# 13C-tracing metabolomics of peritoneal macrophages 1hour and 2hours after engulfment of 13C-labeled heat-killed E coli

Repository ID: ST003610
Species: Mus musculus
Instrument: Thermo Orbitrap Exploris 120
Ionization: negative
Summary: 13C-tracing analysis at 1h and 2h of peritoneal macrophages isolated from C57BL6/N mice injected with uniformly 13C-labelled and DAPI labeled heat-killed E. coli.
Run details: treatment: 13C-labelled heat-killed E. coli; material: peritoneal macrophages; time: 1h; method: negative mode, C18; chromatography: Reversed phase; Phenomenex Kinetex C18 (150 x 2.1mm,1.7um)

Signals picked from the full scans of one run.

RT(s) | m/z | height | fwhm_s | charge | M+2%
155 | 499.250 | 1.8e5 | 9 | - | -
155 | 673.463 | 1.5e5 | 4 | - | -
155 | 648.308 | 1.4e5 | 5 | - | -
155 | 593.259 | 1.2e5 | 3 | - | -
155 | 91.816 | 1.1e5 | 2 | - | -
155 | 173.082 | 9.7e4 | 2 | - | -
155 | 241.217 | 2.5e5 | 3 | - | -
155 | 672.456 | 1.3e5 | 3 | - | -
155 | 255.088 | 1.2e5 | 3 | - | -
155 | 525.357 | 1.1e5 | 8 | - | -
155 | 144.041 | 1.0e5 | 3 | - | -
155 | 216.854 | 1.0e5 | 5 | - | -
156 | 445.247 | 3.9e5 | 2 | - | -
156 | 713.492 | 2.2e5 | 5 | - | -
156 | 571.513 | 1.4e5 | 2 | - | -
156 | 121.016 | 1.3e5 | 10 | - | -
156 | 749.495 | 1.3e5 | 2 | - | -
156 | 771.534 | 1.1e5 | 2 | - | -
156 | 554.346 | 1.7e5 | 5 | - | -
156 | 389.274 | 1.6e5 | 9 | - | -
156 | 710.472 | 1.5e5 | 12 | - | -
156 | 240.081 | 1.1e5 | 2 | - | -
156 | 737.995 | 9.7e4 | 5 | - | -
156 | 698.513 | 1.4e5 | 3 | - | -
156 | 745.558 | 8.4e4 | 4 | - | -
157 | 392.318 | 2.3e5 | 2 | - | -
157 | 402.143 | 1.2e5 | 5 | - | -
157 | 761.517 | 3.5e5 | 19 | - | -
157 | 516.284 | 2.8e5 | 31 | - | -
157 | 505.206 | 2.8e5 | 2 | - | -
157 | 443.233 | 1.9e5 | 2 | - | -
157 | 591.342 | 1.0e5 | 2 | - | -
157 | 523.216 | 9.9e4 | 2 | - | -
157 | 80.917 | 6.0e5 | 24 | - | -
157 | 448.239 | 1.4e5 | 3 | - | -
157 | 597.368 | 1.3e5 | 3 | - | -
157 | 313.165 | 1.3e5 | 4 | - | -
157 | 297.244 | 1.2e5 | 2 | - | -
157 | 91.816 | 1.2e5 | 7 | - | -
157 | 754.552 | 1.2e5 | 3 | - | -
157 | 149.995 | 1.1e5 | 3 | - | -
157 | 784.513 | 1.1e5 | 6 | - | -
157 | 159.066 | 7.8e4 | 3 | - | -
157 | 518.263 | 7.7e4 | 4 | - | -
157 | 661.376 | 1.3e5 | 13 | - | -
157 | 843.595 | 9.8e4 | 2 | - | -
157 | 532.299 | 9.3e4 | 4 | - | -
158 | 826.597 | 1.9e5 | 9 | - | -
158 | 71.014 | 1.8e5 | 19 | - | -
158 | 405.305 | 1.1e5 | 3 | - | -
158 | 674.973 | 1.1e5 | 3 | - | -
158 | 134.865 | 1.1e5 | 5 | - | -
158 | 371.138 | 7.9e4 | 2 | - | -
158 | 444.262 | 2.8e5 | 38 | - | -
158 | 447.245 | 2.2e5 | 8 | - | -
158 | 737.492 | 2.0e5 | 7 | - | -
158 | 724.524 | 1.4e5 | 8 | - | -
158 | 677.448 | 1.1e5 | 5 | - | -
158 | 533.393 | 1.1e5 | 2 | - | -
158 | 125.900 | 9.4e4 | 3 | - | -
158 | 97.579 | 8.6e4 | 5 | - | -
158 | 365.299 | 9.9e4 | 3 | - | -
158 | 635.474 | 1.6e5 | 1 | - | -
158 | 762.528 | 1.2e5 | 5 | - | -
158 | 285.083 | 9.7e4 | 3 | - | -
159 | 323.190 | 1.9e5 | 2 | - | -
159 | 127.341 | 1.6e5 | 2 | - | -
159 | 746.513 | 1.5e5 | 2 | - | -
159 | 769.557 | 1.3e5 | 19 | - | -
159 | 847.562 | 9.6e4 | 3 | - | -
159 | 743.543 | 5.8e5 | 30 | - | -
159 | 65.014 | 3.5e5 | 1 | - | -
159 | 509.386 | 3.4e5 | 20 | - | -
159 | 248.973 | 1.9e5 | 21 | - | -
159 | 681.551 | 1.7e5 | 7 | - | -
159 | 840.569 | 1.6e5 | 5 | - | -
159 | 518.281 | 1.5e5 | 10 | - | -
159 | 387.294 | 1.3e5 | 2 | - | -
159 | 723.497 | 1.2e5 | 6 | - | -
159 | 633.528 | 2.6e5 | 1 | - | -
159 | 443.234 | 2.0e5 | 2 | - | -
159 | 351.231 | 1.6e5 | 18 | - | -
159 | 173.046 | 1.3e5 | 7 | - | -
159 | 367.246 | 4.3e5 | 6 | - | -
159 | 701.533 | 2.8e5 | 16 | 1 | -
159 | 298.156 | 1.9e5 | 8 | - | -
159 | 154.869 | 1.6e5 | 4 | - | -
159 | 669.299 | 1.5e5 | 4 | - | -
159 | 147.959 | 1.4e5 | 5 | - | -
159 | 275.059 | 1.1e5 | 5 | - | -
159 | 345.168 | 1.0e5 | 2 | - | -
160 | 312.172 | 4.4e5 | 19 | - | -
160 | 389.288 | 2.4e5 | 2 | - | -
160 | 739.534 | 2.3e5 | 5 | - | -
160 | 342.173 | 2.0e5 | 5 | - | -
160 | 339.210 | 1.5e5 | 2 | - | -
160 | 827.600 | 1.3e5 | 2 | - | -
160 | 575.248 | 1.2e5 | 8 | - | -
160 | 821.629 | 1.0e5 | 4 | - | -
160 | 872.695 | 1.0e5 | 3 | - | -
160 | 422.150 | 9.7e4 | 5 | - | -
160 | 794.526 | 9.3e4 | 2 | - | -
160 | 782.498 | 8.9e4 | 1 | - | -
160 | 768.554 | 2.6e5 | 7 | - | -
160 | 869.610 | 1.8e5 | 10 | - | -
160 | 171.103 | 1.3e5 | 3 | - | -
160 | 306.201 | 1.2e5 | 3 | - | -
160 | 91.567 | 7.9e4 | 3 | - | -
160 | 503.209 | 4.9e5 | 7 | - | -
160 | 517.278 | 4.3e5 | 21 | - | -
160 | 91.317 | 3.7e5 | 8 | - | -
160 | 97.328 | 3.0e5 | 2 | - | -
160 | 871.570 | 2.9e5 | 3 | 1 | -
160 | 586.362 | 2.2e5 | 8 | - | -
160 | 65.260 | 2.2e5 | 72 | - | -
160 | 420.152 | 2.1e5 | 10 | - | -
160 | 572.482 | 1.7e5 | 5 | - | -
160 | 466.310 | 1.6e5 | 7 | - | -
160 | 647.466 | 1.6e5 | 23 | - | -
160 | 127.341 | 1.5e5 | 3 | - | -
160 | 509.330 | 1.5e5 | 7 | - | -
160 | 369.241 | 1.4e5 | 2 | - | -
160 | 686.971 | 1.3e5 | 3 | - | -
160 | 794.529 | 1.3e5 | 3 | - | -
160 | 845.610 | 1.1e5 | 2 | - | -
160 | 823.645 | 1.0e5 | 1 | - | -
160 | 566.246 | 9.6e4 | 2 | - | -
160 | 526.203 | 8.9e4 | 4 | - | -
160 | 114.020 | 8.5e4 | 3 | - | -
161 | 389.331 | 2.6e5 | 8 | - | -
161 | 877.129 | 1.4e5 | 2 | - | -
161 | 703.598 | 1.3e5 | 9 | - | -
161 | 713.426 | 1.3e5 | 13 | - | -
161 | 556.318 | 1.1e5 | 4 | - | -
161 | 393.277 | 1.1e5 | 4 | - | -
161 | 457.275 | 1.0e5 | 3 | - | -
161 | 467.082 | 1.5e5 | 1 | - | -
161 | 465.085 | 3.8e5 | 1 | - | -
161 | 299.259 | 3.1e5 | 3 | - | -
161 | 389.335 | 1.5e5 | 5 | - | -
161 | 793.557 | 1.4e5 | 7 | - | -
161 | 335.236 | 1.3e5 | 2 | - | -
161 | 745.557 | 1.3e5 | 2 | - | -
161 | 329.249 | 2.4e5 | 2 | - | -
161 | 284.268 | 1.2e5 | 3 | - | -
161 | 843.595 | 1.1e5 | 3 | - | -
161 | 371.138 | 9.1e4 | 4 | - | -
162 | 155.002 | 5.7e5 | 30 | - | -
162 | 819.595 | 1.7e5 | 4 | - | -
162 | 710.972 | 1.3e5 | 3 | - | -
162 | 83.025 | 1.2e5 | 5 | - | -
162 | 804.550 | 1.1e5 | 3 | - | -
162 | 216.854 | 9.6e4 | 3 | - | -
162 | 673.464 | 8.7e4 | 2 | - | -
162 | 389.293 | 5.7e5 | 17 | - | -
162 | 852.612 | 1.4e5 | 8 | - | -
162 | 389.281 | 1.4e5 | 5 | - | -
162 | 167.837 | 1.3e5 | 6 | - | -
162 | 285.083 | 1.1e5 | 4 | - | -
162 | 547.235 | 9.8e4 | 4 | - | -
162 | 389.325 | 4.6e5 | 1 | - | -
162 | 389.296 | 4.1e5 | 2 | - | -
162 | 339.231 | 2.8e5 | 10 | - | -
162 | 845.633 | 1.8e5 | 13 | - | -
162 | 847.564 | 1.7e5 | 17 | - | -
162 | 688.582 | 1.0e5 | 4 | - | -
163 | 733.503 | 3.8e5 | 2 | - | -
163 | 146.997 | 2.9e5 | 5 | - | -
163 | 199.007 | 1.5e5 | 10 | - | -
163 | 504.211 | 1.4e5 | 17 | - | -
163 | 692.973 | 1.4e5 | 3 | - | -
163 | 366.222 | 1.4e5 | 12 | - | -
163 | 154.869 | 1.2e5 | 2 | - | -
163 | 509.262 | 9.9e4 | 2 | - | -
163 | 80.975 | 7.4e4 | 2 | - | -
163 | 173.046 | 6.5e4 | 2 | - | -
163 | 699.497 | 1.3e5 | 8 | - | -
163 | 758.527 | 1.2e5 | 4 | - | -
163 | 448.187 | 7.7e4 | 2 | - | -
164 | 126.905 | 1.1e5 | 7 | - | -
164 | 746.513 | 1.0e5 | 2 | - | -
164 | 112.999 | 9.8e4 | 3 | - | -
164 | 539.390 | 9.6e4 | 5 | - | -
164 | 411.348 | 1.4e5 | 1 | - | -
164 | 268.059 | 1.1e5 | 6 | - | -
164 | 389.325 | 4.4e5 | 3 | - | -
164 | 480.310 | 2.7e5 | 3 | - | -
164 | 128.035 | 1.9e5 | 4 | - | -
164 | 391.289 | 1.4e5 | 1 | - | -
164 | 521.387 | 7.7e4 | 2 | - | -
164 | 700.988 | 1.9e5 | 15 | - | -
164 | 129.056 | 1.2e5 | 2 | - | -
164 | 369.241 | 7.5e4 | 3 | - | -
165 | 409.291 | 2.6e5 | 56 | - | -
165 | 774.544 | 2.0e5 | 5 | - | -
165 | 240.077 | 1.7e5 | 7 | - | -
165 | 377.086 | 1.5e5 | 12 | - | -
165 | 613.560 | 1.4e5 | 12 | - | -
165 | 169.834 | 1.3e5 | 2 | - | -
165 | 762.528 | 1.3e5 | 4 | - | -
165 | 91.816 | 1.2e5 | 2 | - | -
165 | 353.031 | 1.2e5 | 5 | - | -
165 | 327.180 | 1.1e5 | 5 | - | -
165 | 735.479 | 1.1e5 | 4 | - | -
165 | 740.538 | 1.1e5 | 3 | - | -
165 | 372.294 | 1.1e5 | 6 | - | -
165 | 674.972 | 9.3e4 | 3 | - | -
165 | 492.193 | 7.3e4 | 3 | - | -
165 | 913.581 | 6.2e5 | 3 | 1 | 21
165 | 609.528 | 3.6e5 | 2 | - | -
165 | 523.341 | 2.1e5 | 2 | - | -
165 | 817.580 | 1.4e5 | 4 | - | -
165 | 121.016 | 1.2e5 | 3 | - | -
165 | 281.129 | 1.2e5 | 3 | - | -
165 | 509.394 | 1.1e5 | 3 | - | -
165 | 83.394 | 1.0e5 | 17 | - | -
165 | 112.015 | 9.7e4 | 3 | - | -
165 | 481.115 | 9.6e4 | 2 | - | -
165 | 793.557 | 9.5e4 | 4 | - | -
165 | 367.246 | 3.7e5 | 4 | - | -
165 | 509.342 | 2.5e5 | 6 | - | -
165 | 793.580 | 2.1e5 | 4 | - | -
165 | 466.311 | 9.0e4 | 2 | - | -
165 | 147.019 | 8.8e4 | 2 | - | -
165 | 389.325 | 4.4e5 | 5 | - | -
165 | 571.513 | 4.4e5 | 2 | - | -
165 | 91.317 | 3.0e5 | 3 | - | -
165 | 97.328 | 2.5e5 | 3 | - | -
165 | 681.550 | 2.0e5 | 6 | - | -
165 | 790.539 | 1.9e5 | 3 | 1 | -
165 | 713.995 | 1.6e5 | 6 | - | -
165 | 185.075 | 1.5e5 | 12 | - | -
165 | 127.341 | 1.5e5 | 2 | - | -
165 | 80.002 | 1.4e5 | 14 | - | -
165 | 746.514 | 1.4e5 | 8 | - | -
165 | 305.216 | 1.2e5 | 8 | - | -
165 | 775.548 | 1.0e5 | 3 | - | -
165 | 307.195 | 9.2e4 | 2 | - | -
165 | 765.528 | 8.9e4 | 6 | - | -
166 | 395.293 | 4.1e5 | 62 | - | -
166 | 744.554 | 2.6e5 | 3 | - | -
166 | 134.897 | 2.4e5 | 2 | - | -
166 | 482.334 | 2.0e5 | 7 | - | -
166 | 178.067 | 1.6e5 | 6 | - | -
166 | 612.386 | 1.6e5 | 14 | - | -
166 | 773.634 | 1.5e5 | 2 | - | -
166 | 727.548 | 1.5e5 | 5 | - | -
166 | 710.973 | 1.2e5 | 5 | - | -
166 | 823.647 | 1.2e5 | 2 | - | -
166 | 91.816 | 1.1e5 | 5 | - | -
166 | 661.377 | 8.4e4 | 1 | - | -
166 | 845.567 | 3.9e5 | 62 | - | -
166 | 680.474 | 2.0e5 | 4 | - | -
166 | 754.552 | 1.5e5 | 13 | - | -
166 | 313.165 | 1.4e5 | 8 | - | -
166 | 526.377 | 8.4e4 | 2 | - | -
166 | 673.482 | 1.9e5 | 9 | - | -
166 | 840.569 | 1.5e5 | 7 | - | -
166 | 75.009 | 1.4e5 | 6 | - | -
166 | 408.269 | 1.2e5 | 4 | - | -
166 | 457.275 | 9.4e4 | 2 | - | -
166 | 398.258 | 9.4e4 | 10 | - | -
167 | 342.173 | 3.4e5 | 5 | - | -
167 | 134.897 | 2.5e5 | 2 | - | -
167 | 764.523 | 1.6e5 | 9 | - | -
167 | 849.644 | 1.6e5 | 10 | - | -
167 | 716.524 | 1.2e5 | 9 | - | -
167 | 157.123 | 1.2e5 | 2 | - | -
167 | 501.248 | 9.7e4 | 2 | - | -
167 | 391.289 | 8.8e4 | 2 | - | -
167 | 144.041 | 7.7e4 | 3 | - | -
167 | 367.245 | 3.4e5 | 4 | - | -
167 | 816.532 | 1.1e5 | 3 | - | -
167 | 571.112 | 5.1e5 | 2 | 1 | 42
167 | 820.542 | 1.1e5 | 5 | - | -
167 | 327.180 | 9.2e4 | 2 | - | -
167 | 136.893 | 2.3e5 | 3 | - | -
167 | 97.328 | 2.2e5 | 2 | - | -
167 | 80.975 | 1.3e5 | 2 | - | -
167 | 169.834 | 9.4e4 | 4 | - | -
167 | 778.555 | 8.6e4 | 5 | - | -
167 | 133.992 | 8.2e4 | 2 | - | -
167 | 702.537 | 7.9e4 | 3 | - | -
167 | 277.058 | 7.2e4 | 1 | - | -
168 | 123.902 | 2.5e5 | 25 | - | -
168 | 93.021 | 1.8e5 | 4 | - | -
168 | 149.995 | 1.6e5 | 6 | - | -
168 | 127.341 | 1.6e5 | 2 | - | -
168 | 781.572 | 1.3e5 | 5 | - | -
168 | 735.501 | 8.4e4 | 1 | - | -
168 | 843.595 | 8.0e4 | 2 | - | -
168 | 798.557 | 6.3e4 | 3 | - | -
168 | 311.296 | 4.7e5 | 3 | - | -
168 | 155.002 | 4.5e5 | 17 | - | -
168 | 101.024 | 2.0e5 | 1 | - | -
168 | 737.492 | 1.5e5 | 5 | - | -
168 | 160.868 | 1.2e5 | 4 | - | -
168 | 391.262 | 1.1e5 | 1 | - | -
168 | 112.015 | 9.2e4 | 1 | - | -
168 | 673.463 | 2.1e5 | 4 | - | -
168 | 471.274 | 1.9e5 | 11 | - | -
168 | 389.334 | 1.7e5 | 2 | - | -
168 | 71.014 | 1.5e5 | 9 | - | -
168 | 125.900 | 1.2e5 | 8 | - | -
168 | 641.591 | 1.1e5 | 2 | - | -
168 | 160.937 | 1.0e5 | 4 | - | -
168 | 278.188 | 1.0e5 | 2 | - | -
168 | 466.311 | 9.5e4 | 5 | - | -
168 | 830.566 | 9.4e4 | 2 | - | -
168 | 819.595 | 1.5e5 | 7 | - | -
168 | 362.281 | 1.2e5 | 2 | - | -
168 | 167.837 | 1.1e5 | 6 | - | -
168 | 666.318 | 7.5e4 | 6 | - | -
168 | 753.553 | 6.8e4 | 3 | - | -
169 | 134.897 | 3.0e5 | 1 | - | -
169 | 445.247 | 2.2e5 | 2 | - | -
169 | 88.004 | 1.9e5 | 4 | - | -
169 | 337.205 | 1.4e5 | 2 | - | -
169 | 309.174 | 1.2e5 | 10 | - | -
169 | 739.513 | 1.0e5 | 12 | - | -
169 | 285.083 | 1.0e5 | 5 | - | -
169 | 394.299 | 2.2e5 | 12 | - | -
169 | 129.056 | 1.0e5 | 3 | - | -
169 | 793.557 | 9.9e4 | 2 | - | -
169 | 525.357 | 9.9e4 | 4 | - | -
169 | 405.286 | 9.3e4 | 2 | - | -
169 | 348.096 | 7.2e4 | 2 | - | -
169 | 493.188 | 1.2e5 | 1 | - | -
169 | 735.480 | 1.2e5 | 2 | - | -
169 | 657.457 | 7.4e4 | 3 | - | -
169 | 489.264 | 6.7e4 | 2 | - | -
169 | 365.246 | 4.1e5 | 9 | 1 | -
169 | 154.869 | 1.5e5 | 3 | - | -
169 | 331.284 | 1.5e5 | 10 | - | -
169 | 127.841 | 7.4e4 | 2 | - | -
169 | 75.395 | 6.5e4 | 3 | - | -
170 | 715.512 | 1.5e5 | 11 | - | -
170 | 114.020 | 9.1e4 | 2 | - | -
170 | 268.059 | 8.9e4 | 4 | - | -
170 | 305.249 | 1.5e5 | 2 | - | -
170 | 367.246 | 3.4e5 | 3 | - | -
170 | 509.342 | 2.4e5 | 6 | - | -
170 | 256.236 | 1.0e5 | 2 | - | -
170 | 588.360 | 8.2e4 | 1 | - | -
171 | 486.274 | 4.9e5 | 75 | - | -
171 | 389.296 | 3.1e5 | 4 | - | -
171 | 420.153 | 2.7e5 | 14 | - | -
171 | 710.471 | 2.5e5 | 2 | - | -
171 | 147.019 | 1.2e5 | 7 | - | -
171 | 287.994 | 1.1e5 | 2 | - | -
171 | 575.248 | 1.0e5 | 3 | - | -
171 | 734.436 | 9.0e4 | 2 | - | -
171 | 721.503 | 3.4e5 | 3 | - | -
171 | 389.331 | 1.5e5 | 4 | - | -
171 | 688.482 | 1.3e5 | 2 | - | -
171 | 538.397 | 1.1e5 | 4 | - | -
171 | 382.264 | 9.2e4 | 3 | - | -
171 | 443.268 | 8.7e4 | 2 | - | -
171 | 641.573 | 8.2e4 | 2 | - | -
171 | 766.518 | 7.9e4 | 2 | - | -
171 | 817.579 | 7.1e4 | 2 | - | -
171 | 83.025 | 1.3e5 | 11 | - | -
171 | 713.996 | 1.2e5 | 3 | - | -
171 | 547.235 | 1.1e5 | 5 | - | -
171 | 758.527 | 1.0e5 | 6 | - | -
171 | 381.241 | 9.4e4 | 4 | - | -
171 | 752.611 | 7.3e4 | 3 | - | -
171 | 850.491 | 6.8e4 | 2 | - | -
171 | 366.222 | 1.0e5 | 1 | - | -
171 | 144.041 | 7.0e4 | 1 | - | -
171 | 75.506 | 6.6e4 | 2 | - | -
171 | 292.203 | 6.0e4 | 1 | - | -
172 | 240.081 | 1.2e5 | 5 | - | -
172 | 267.233 | 2.1e5 | 4 | - | -
172 | 365.241 | 1.6e5 | 2 | - | -
172 | 127.341 | 1.5e5 | 4 | - | -
172 | 536.406 | 1.4e5 | 5 | - | -
172 | 309.174 | 1.3e5 | 4 | - | -
172 | 112.999 | 1.3e5 | 7 | - | -
172 | 611.330 | 1.3e5 | 5 | - | -
172 | 513.303 | 1.1e5 | 6 | - | -
172 | 83.058 | 9.0e4 | 2 | - | -
172 | 369.267 | 5.2e5 | 2 | - | -
172 | 802.553 | 4.4e5 | 56 | - | -
172 | 389.326 | 3.2e5 | 3 | - | -
172 | 91.317 | 3.1e5 | 34 | - | -
172 | 365.286 | 2.7e5 | 6 | - | -
172 | 365.292 | 1.7e5 | 3 | - | -
172 | 469.283 | 1.4e5 | 5 | - | -
172 | 389.283 | 1.4e5 | 9 | - | -
172 | 160.911 | 1.3e5 | 31 | - | -
172 | 365.234 | 1.2e5 | 12 | - | -
172 | 166.994 | 1.1e5 | 9 | - | -
172 | 80.975 | 9.9e4 | 4 | - | -
172 | 728.559 | 7.9e4 | 5 | - | -
172 | 127.841 | 7.5e4 | 2 | - | -
172 | 389.274 | 7.2e4 | 2 | - | -
172 | 365.279 | 5.5e5 | 3 | - | -
172 | 391.262 | 1.6e5 | 2 | - | -
172 | 91.816 | 1.2e5 | 5 | - | -
